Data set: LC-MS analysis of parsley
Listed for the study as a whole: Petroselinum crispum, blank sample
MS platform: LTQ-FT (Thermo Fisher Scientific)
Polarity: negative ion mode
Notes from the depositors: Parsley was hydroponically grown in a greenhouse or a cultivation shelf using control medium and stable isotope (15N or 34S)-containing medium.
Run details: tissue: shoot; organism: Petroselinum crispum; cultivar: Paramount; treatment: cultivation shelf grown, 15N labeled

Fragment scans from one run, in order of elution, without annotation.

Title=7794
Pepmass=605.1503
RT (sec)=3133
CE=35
m/z | intensité [%]
--- | ---
269.0792 | 100.0
443.2841 | 5.2
473.2790 | 30.3
545.2430 | 36.8
563.2828 | 55.9

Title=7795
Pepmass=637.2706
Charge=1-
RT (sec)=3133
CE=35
m/z | intensité [%]
--- | ---
493.3180 | 95.4
494.3278 | 100.0
535.3704 | 48.2
536.4075 | 62.5
575.3569 | 7.3
576.4088 | 13.5

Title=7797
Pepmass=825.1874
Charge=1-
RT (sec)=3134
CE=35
m/z | intensité [%]
--- | ---
649.5681 | 4.6
780.4955 | 25.5
781.3065 | 100.0
806.4578 | 4.0

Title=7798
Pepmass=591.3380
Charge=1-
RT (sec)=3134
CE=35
m/z | intensité [%]
--- | ---
203.9578 | 6.5
204.7924 | 11.1
231.0430 | 5.9
272.1222 | 14.9
300.0967 | 11.1
302.1966 | 21.6
317.2888 | 8.8
341.2177 | 13.5
391.4786 | 17.3
393.4177 | 7.5
399.2743 | 6.0
403.2947 | 16.4
409.3152 | 16.9
413.2880 | 7.8
415.4969 | 42.1
427.4405 | 7.0
459.4685 | 36.4
469.6779 | 10.6
471.3629 | 52.3
476.1711 | 7.9
483.3605 | 14.4
491.3912 | 9.3
500.1948 | 11.2
503.4123 | 10.7
505.5136 | 6.5
510.8188 | 7.1
517.5850 | 31.5
523.2849 | 6.5
531.3029 | 86.2
534.2166 | 13.5
547.4716 | 100.0
548.2014 | 6.5
549.3262 | 29.8
559.5872 | 6.1
561.1874 | 9.8
573.3118 | 71.2

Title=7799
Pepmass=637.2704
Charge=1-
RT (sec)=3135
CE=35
m/z | intensité [%]
--- | ---
493.3467 | 100.0
494.3285 | 94.9
535.3451 | 50.5
536.3516 | 60.5
575.3394 | 9.4
576.4315 | 11.4

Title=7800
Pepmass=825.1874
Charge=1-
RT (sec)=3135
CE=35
m/z | intensité [%]
--- | ---
545.1854 | 7.7
546.2408 | 5.3
649.4329 | 8.6
749.2706 | 4.5
758.0371 | 4.4
764.8925 | 5.6
781.1840 | 100.0
782.2609 | 40.2
793.4056 | 6.2
794.5383 | 4.1
807.4571 | 25.2
808.4309 | 5.3

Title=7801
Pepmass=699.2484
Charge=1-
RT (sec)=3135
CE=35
m/z | intensité [%]
--- | ---
251.3017 | 6.6
275.3159 | 6.5
337.2748 | 10.2
356.3713 | 7.3
364.9965 | 8.0
384.9803 | 22.3
389.4060 | 25.0
391.2785 | 10.7
399.1243 | 6.4
416.7390 | 10.4
437.6835 | 26.6
445.1762 | 11.9
515.3030 | 7.8
519.4281 | 17.4
522.6490 | 43.6
523.2899 | 25.9
535.5919 | 8.3
554.6973 | 35.8
555.5615 | 6.7
557.1599 | 6.6
563.8218 | 6.2
593.3159 | 10.7
596.2658 | 6.2
597.2557 | 8.8
611.5402 | 23.8
625.3745 | 9.6
636.5114 | 10.1
638.5490 | 21.4
653.4285 | 8.0
655.3110 | 50.7
657.5197 | 11.0
662.3403 | 16.5
663.5755 | 18.9
667.2580 | 19.0
680.5274 | 67.4
681.3990 | 100.0

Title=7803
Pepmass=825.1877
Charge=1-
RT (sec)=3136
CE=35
m/z | intensité [%]
--- | ---
781.2426 | 100.0

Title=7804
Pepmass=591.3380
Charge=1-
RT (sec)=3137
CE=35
m/z | intensité [%]
--- | ---
215.0716 | 11.9
218.8954 | 20.6
259.2467 | 6.0
261.1109 | 11.6
268.9532 | 7.2
273.2740 | 9.2
284.1798 | 12.7
297.1884 | 9.0
328.3023 | 6.2
335.3390 | 11.5
337.3491 | 5.0
353.1417 | 11.9
397.3246 | 7.7
403.4496 | 8.4
415.4094 | 21.3
425.3224 | 10.0
426.2664 | 14.3
459.4696 | 24.2
470.3494 | 9.9
471.6833 | 7.1
475.1019 | 18.1
485.2911 | 23.0
487.4404 | 13.6
491.5306 | 6.5
498.9355 | 5.3
499.7534 | 6.9
501.7710 | 8.3
507.4017 | 27.3
513.1588 | 10.7
517.1802 | 19.3
519.3141 | 10.2
523.3504 | 9.3
530.9800 | 16.9
547.3327 | 100.0
572.8459 | 66.2
573.5485 | 38.4

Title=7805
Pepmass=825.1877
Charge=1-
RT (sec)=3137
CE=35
m/z | intensité [%]
--- | ---
649.4194 | 4.5
707.5755 | 6.2
737.4466 | 5.8
765.5978 | 7.6
781.2391 | 100.0
782.2011 | 21.2
793.2681 | 5.9
795.5347 | 4.6
803.5949 | 4.3
807.3690 | 12.3
808.3373 | 4.1

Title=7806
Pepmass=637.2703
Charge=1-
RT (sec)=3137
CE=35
m/z | intensité [%]
--- | ---
493.3560 | 84.5
494.3214 | 100.0
535.3644 | 48.6
536.3865 | 62.3
575.3957 | 6.6
576.4501 | 16.1

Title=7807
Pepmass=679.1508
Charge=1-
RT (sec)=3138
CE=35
m/z | intensité [%]
--- | ---
341.3441 | 8.2
343.0892 | 7.5
381.1121 | 4.9
408.3435 | 5.4
491.3955 | 4.4
499.4574 | 4.7
502.3525 | 9.7
503.4858 | 24.1
517.7871 | 4.1
521.8101 | 11.2
523.6016 | 7.2
535.3591 | 6.3
551.4830 | 6.3
590.4744 | 7.4
591.2656 | 10.1
599.4152 | 13.4
602.4120 | 15.3
603.4223 | 51.3
617.4692 | 14.3
618.3481 | 13.1
619.3828 | 32.7
629.3314 | 5.0
634.6998 | 26.3
635.5314 | 28.0
636.6769 | 12.9
637.4835 | 7.0
642.5019 | 4.3
643.8619 | 7.1
646.4246 | 23.9
647.4386 | 73.9
649.1509 | 7.2
660.3845 | 20.8
661.5211 | 100.0

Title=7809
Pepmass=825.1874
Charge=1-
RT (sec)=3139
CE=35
m/z | intensité [%]
--- | ---
781.1847 | 100.0
807.4411 | 5.8

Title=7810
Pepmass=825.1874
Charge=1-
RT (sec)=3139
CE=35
m/z | intensité [%]
--- | ---
605.5055 | 4.1
649.8513 | 6.9
707.6999 | 4.3
718.1005 | 5.3
763.4088 | 4.3
764.6570 | 4.3
767.1777 | 4.6
781.2833 | 100.0
782.2167 | 19.5
793.5264 | 7.6
807.3990 | 26.9

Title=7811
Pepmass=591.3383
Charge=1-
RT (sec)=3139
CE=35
m/z | intensité [%]
--- | ---
199.2219 | 11.3
255.0765 | 9.0
272.1746 | 9.6
275.2737 | 16.1
281.2631 | 6.7
286.1235 | 6.4
300.3013 | 10.1
347.8124 | 6.0
415.2295 | 6.0
420.8912 | 6.7
431.2239 | 11.7
445.2120 | 11.3
447.1824 | 11.9
468.9454 | 9.1
474.9587 | 6.8
483.2924 | 8.9
499.2946 | 12.8
503.4720 | 7.3
505.2919 | 10.1
509.5577 | 12.7
513.5910 | 15.7
518.1247 | 6.8
530.3908 | 9.1
531.1335 | 10.6
531.7463 | 7.4
539.2443 | 11.8
543.0471 | 6.0
545.3749 | 31.9
547.5767 | 25.7
548.4165 | 8.3
555.4775 | 25.9
557.5086 | 14.3
561.5791 | 7.3
563.5771 | 23.2
573.2839 | 100.0
575.6406 | 6.3

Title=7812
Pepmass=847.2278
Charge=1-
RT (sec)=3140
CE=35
m/z | intensité [%]
--- | ---
803.2488 | 100.0

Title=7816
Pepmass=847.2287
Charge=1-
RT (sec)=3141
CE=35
m/z | intensité [%]
--- | ---
802.5683 | 7.9
803.2763 | 100.0

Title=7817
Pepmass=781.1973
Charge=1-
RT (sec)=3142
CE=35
m/z | intensité [%]
--- | ---
587.2672 | 100.0
605.3521 | 9.1

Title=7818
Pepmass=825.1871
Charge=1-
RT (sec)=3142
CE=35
m/z | intensité [%]
--- | ---
317.0789 | 4.6
429.9037 | 6.1
457.2943 | 4.7
499.3007 | 4.8
513.3419 | 5.3
527.6244 | 13.2
545.2372 | 5.2
546.4324 | 6.5
555.6860 | 6.1
562.8079 | 6.5
573.1398 | 6.2
597.1038 | 7.6
603.5183 | 6.0
606.0019 | 8.6
615.1368 | 5.6
646.2177 | 5.9
651.4662 | 15.4
665.4103 | 9.2
677.5986 | 6.1
678.5698 | 12.2
679.2612 | 9.3
693.6721 | 11.0
721.5603 | 4.8
738.7660 | 10.2
745.5040 | 5.9
765.4532 | 14.4
767.1415 | 7.2
781.3477 | 15.6
782.3068 | 100.0
783.3328 | 79.8
791.0498 | 9.0
794.3265 | 21.3
797.7553 | 5.2
804.6092 | 16.9
808.5915 | 4.7
809.5153 | 54.0

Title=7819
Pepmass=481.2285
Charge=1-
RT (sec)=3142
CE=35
m/z | intensité [%]
--- | ---
157.0366 | 4.9
161.0498 | 9.6
172.8289 | 8.1
175.0142 | 26.5
305.2436 | 36.1
337.1892 | 5.4
349.2381 | 5.2
363.3673 | 7.7
375.4110 | 6.9
385.2005 | 4.5
401.7374 | 10.2
409.3526 | 4.7
419.2393 | 24.4
421.2646 | 52.1
435.4113 | 76.2
437.2561 | 63.8
445.2379 | 8.4
453.4479 | 5.6
463.3794 | 100.0

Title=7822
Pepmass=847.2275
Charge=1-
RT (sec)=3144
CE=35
m/z | intensité [%]
--- | ---
802.6608 | 11.9
803.3187 | 100.0

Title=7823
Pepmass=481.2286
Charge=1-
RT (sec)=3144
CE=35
m/z | intensité [%]
--- | ---
156.9440 | 12.6
160.9409 | 9.9
174.9271 | 29.9
299.3045 | 4.4
305.2300 | 88.5
317.1874 | 7.1
347.3360 | 5.5
363.3525 | 9.0
375.2130 | 5.7
395.1461 | 9.7
401.3394 | 8.0
405.1903 | 6.8
419.3160 | 19.5
421.2398 | 79.8
435.3204 | 100.0
437.2169 | 45.0
445.2385 | 6.0
453.4107 | 5.7
463.2581 | 98.2

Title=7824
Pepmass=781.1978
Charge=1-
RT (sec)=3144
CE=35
m/z | intensité [%]
--- | ---
587.2609 | 100.0
605.3188 | 10.1

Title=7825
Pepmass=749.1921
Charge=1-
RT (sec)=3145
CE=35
m/z | intensité [%]
--- | ---
284.0542 | 10.6
299.1924 | 28.6
300.0576 | 6.8
450.3317 | 4.0
523.4603 | 6.4
561.2354 | 39.5
562.3683 | 27.4
569.0104 | 7.8
575.3389 | 100.0
576.3375 | 37.9
579.3093 | 19.3
580.2854 | 6.5
587.1671 | 4.5
588.3097 | 23.1
589.3879 | 21.0
590.3210 | 8.7
593.2698 | 28.1
594.2770 | 23.4
605.3166 | 5.3
607.2632 | 14.6
608.1865 | 5.1
629.2876 | 4.6
633.7194 | 5.2
653.2504 | 4.5
688.3424 | 21.2
689.3760 | 14.0
704.1769 | 12.2
705.5714 | 25.1
706.3593 | 80.1
707.4931 | 18.6
708.4380 | 6.7
718.2044 | 8.7
719.6873 | 8.0
728.0951 | 5.9
731.4193 | 4.4
732.4344 | 10.4

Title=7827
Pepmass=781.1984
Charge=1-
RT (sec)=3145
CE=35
m/z | intensité [%]
--- | ---
587.2670 | 100.0
605.2602 | 10.2

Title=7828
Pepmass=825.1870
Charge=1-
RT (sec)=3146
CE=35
m/z | intensité [%]
--- | ---
485.0714 | 4.8
545.3762 | 10.8
563.2634 | 15.9
570.3055 | 4.2
585.3536 | 6.4
587.3824 | 13.6
593.1439 | 4.1
597.1103 | 5.1
603.4976 | 4.0
618.4333 | 5.2
633.2176 | 11.9
646.1666 | 7.7
651.0439 | 10.9
664.3608 | 4.7
678.1714 | 5.0
687.5635 | 6.6
734.8237 | 4.1
741.1688 | 9.1
743.9520 | 4.8
751.3484 | 5.0
764.3616 | 10.5
781.2805 | 5.1
782.3014 | 100.0
783.4088 | 50.2
794.0181 | 8.8
795.4938 | 10.5
808.3391 | 31.8
809.4529 | 69.6

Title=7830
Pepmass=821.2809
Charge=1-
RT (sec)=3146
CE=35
m/z | intensité [%]
--- | ---
581.0075 | 4.1
613.4749 | 5.2
623.2923 | 4.1
624.2970 | 7.7
635.4651 | 6.2
636.2737 | 10.9
637.1898 | 5.9
644.4337 | 25.8
645.2284 | 100.0
697.2515 | 12.9
698.2433 | 14.2
703.3253 | 31.7
705.2004 | 16.4
759.2718 | 27.6
761.3279 | 6.3
776.4008 | 4.4
777.2300 | 14.2
788.6313 | 6.3
789.3078 | 15.8
802.6491 | 10.2
803.3574 | 35.1

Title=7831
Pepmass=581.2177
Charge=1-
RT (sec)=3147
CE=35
m/z | intensité [%]
--- | ---
163.0558 | 5.7
207.0084 | 8.1
243.1574 | 5.7
267.1504 | 5.6
284.0682 | 4.8
285.1029 | 100.0
329.1775 | 47.2
563.3349 | 6.9

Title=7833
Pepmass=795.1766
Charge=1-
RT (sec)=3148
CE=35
m/z | intensité [%]
--- | ---
750.3868 | 25.4
751.2142 | 100.0
777.3409 | 6.1

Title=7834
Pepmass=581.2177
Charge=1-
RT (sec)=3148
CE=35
m/z | intensité [%]
--- | ---
163.0965 | 4.5
207.1310 | 4.4
215.0562 | 5.7
243.0480 | 5.1
267.0412 | 7.7
284.1834 | 13.9
285.1517 | 100.0
328.0779 | 6.0
329.0979 | 42.8
443.2103 | 4.3
519.2210 | 5.2
563.3358 | 7.5

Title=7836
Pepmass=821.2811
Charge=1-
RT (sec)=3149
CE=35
m/z | intensité [%]
--- | ---
581.1805 | 4.1
635.1320 | 4.0
636.3588 | 12.6
644.2694 | 15.4
645.3173 | 100.0
697.2474 | 14.5
698.3447 | 11.3
703.1317 | 20.1
705.2250 | 14.7
759.2752 | 12.4
777.4603 | 14.1
788.4117 | 5.9
789.3599 | 17.0
802.0747 | 8.3
803.1832 | 31.6

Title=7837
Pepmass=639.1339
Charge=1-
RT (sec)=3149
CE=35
m/z | intensité [%]
--- | ---
299.9120 | 6.3
301.0723 | 14.8
315.0931 | 10.4
323.2079 | 5.2
463.1453 | 100.0
477.1902 | 20.4
494.3221 | 5.2
536.3614 | 4.1

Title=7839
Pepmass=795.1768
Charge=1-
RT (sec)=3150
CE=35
m/z | intensité [%]
--- | ---
751.1699 | 100.0

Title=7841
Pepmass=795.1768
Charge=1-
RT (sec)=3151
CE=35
m/z | intensité [%]
--- | ---
737.0408 | 5.1
747.1852 | 5.8
751.2120 | 100.0
752.2684 | 50.3
763.2813 | 4.6
777.2438 | 13.3

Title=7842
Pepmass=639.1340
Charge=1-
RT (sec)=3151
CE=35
m/z | intensité [%]
--- | ---
300.1023 | 6.8
301.1640 | 17.0
315.1048 | 10.6
463.1737 | 100.0
477.1965 | 24.1

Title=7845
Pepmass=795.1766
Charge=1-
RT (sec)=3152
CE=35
m/z | intensité [%]
--- | ---
750.5909 | 8.2
751.3455 | 100.0

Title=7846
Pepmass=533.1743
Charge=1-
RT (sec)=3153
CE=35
m/z | intensité [%]
--- | ---
227.1089 | 16.0
253.0381 | 100.0
271.1697 | 47.8
331.1300 | 7.1
403.2133 | 45.3

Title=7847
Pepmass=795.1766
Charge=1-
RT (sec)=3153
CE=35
m/z | intensité [%]
--- | ---
751.2408 | 100.0
752.2548 | 43.6
777.1869 | 7.2
777.8858 | 6.0

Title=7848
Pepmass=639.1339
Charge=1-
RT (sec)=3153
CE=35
m/z | intensité [%]
--- | ---
300.0944 | 6.3
301.1494 | 15.6
315.1592 | 9.4
323.2297 | 4.8
463.1984 | 100.0
477.2029 | 19.9
595.3517 | 6.0
621.4982 | 5.5

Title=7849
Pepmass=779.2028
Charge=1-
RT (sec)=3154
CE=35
m/z | intensité [%]
--- | ---
617.2591 | 10.7
635.2504 | 8.4
691.1976 | 84.8
717.1060 | 26.8
735.0485 | 100.0
